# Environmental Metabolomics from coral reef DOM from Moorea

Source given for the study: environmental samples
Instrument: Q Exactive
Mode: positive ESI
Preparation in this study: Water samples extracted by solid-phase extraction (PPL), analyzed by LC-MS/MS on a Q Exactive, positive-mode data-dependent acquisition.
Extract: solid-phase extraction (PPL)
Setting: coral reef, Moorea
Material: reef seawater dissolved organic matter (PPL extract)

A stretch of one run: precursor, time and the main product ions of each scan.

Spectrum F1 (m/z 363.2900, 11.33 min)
pk 95.086 74
pk 119.086 78
pk 121.101 64
pk 123.117 29
pk 133.101 101
pk 135.080 51
pk 135.117 50
pk 163.149 50
pk 173.132 48
pk 175.148 55
pk 179.143 53
pk 191.143 107
pk 303.268 183
pk 331.263 1000

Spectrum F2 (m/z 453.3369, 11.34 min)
pk 95.086 34
pk 109.101 72
pk 139.075 40
pk 149.133 39
pk 151.148 40
pk 167.143 43
pk 195.138 104
pk 257.154 40
pk 271.206 36
pk 311.201 281
pk 341.212 40
pk 367.264 1000
pk 397.274 40
pk 453.337 477

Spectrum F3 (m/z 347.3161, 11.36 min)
pk 85.101 156
pk 89.060 1000
pk 97.101 34
pk 133.086 193
pk 151.097 355
pk 297.259 47

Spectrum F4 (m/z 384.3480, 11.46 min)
pk 81.070 126
pk 83.086 226
pk 95.086 163
pk 97.101 226
pk 109.101 122
pk 111.117 124
pk 117.055 294
pk 121.101 134
pk 135.117 145
pk 149.133 105
pk 255.123 214
pk 303.304 233
pk 321.315 305
pk 338.342 1000

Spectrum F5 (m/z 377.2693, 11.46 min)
pk 93.070 110
pk 95.086 134
pk 97.065 130
pk 107.086 146
pk 135.117 481
pk 153.128 276
pk 163.112 109
pk 191.107 626
pk 203.144 160
pk 231.159 581
pk 261.185 771
pk 317.248 157
pk 345.243 1000
pk 377.270 514

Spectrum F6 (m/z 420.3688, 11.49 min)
pk 83.086 70
pk 85.101 52
pk 87.044 593
pk 89.060 37
pk 131.070 1000
pk 149.081 306
pk 303.253 154
pk 420.365 59

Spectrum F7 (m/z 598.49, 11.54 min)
pk 83.086 56
pk 85.101 204
pk 87.044 82
pk 89.060 1000
pk 97.101 37
pk 107.070 20
pk 111.117 37
pk 117.092 77
pk 133.086 654
pk 177.112 193
pk 299.296 76
pk 371.228 33
pk 581.463 77

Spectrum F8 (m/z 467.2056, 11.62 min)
pk 95.086 10
pk 109.101 9
pk 151.148 9
pk 195.138 13
pk 198.965 395
pk 242.955 164
pk 311.090 220
pk 325.217 41
pk 355.080 349
pk 381.280 169
pk 385.179 52
pk 467.206 1000

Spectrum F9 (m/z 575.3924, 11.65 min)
pk 283.264 58
pk 284.266 31
pk 288.361 14
pk 371.163 480
pk 372.167 14
pk 439.149 104
pk 463.268 358
pk 466.910 16
pk 522.373 14
pk 575.392 1000

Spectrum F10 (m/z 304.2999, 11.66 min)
pk 80.050 151
pk 304.300 1000

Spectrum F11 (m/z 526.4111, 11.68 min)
pk 87.044 1000
pk 103.039 608
pk 121.065 266
pk 133.065 211
pk 135.081 392
pk 149.096 137
pk 153.091 352
pk 159.081 193
pk 161.096 211
pk 165.091 272
pk 179.107 142
pk 221.118 776
pk 239.128 277
pk 285.133 760

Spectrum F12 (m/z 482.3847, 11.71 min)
pk 87.044 119
pk 103.039 439
pk 105.070 155
pk 121.065 163
pk 121.101 98
pk 133.065 492
pk 135.080 272
pk 139.076 77
pk 149.060 153
pk 149.096 813
pk 177.091 1000
pk 223.097 177
pk 227.201 89
pk 241.107 632
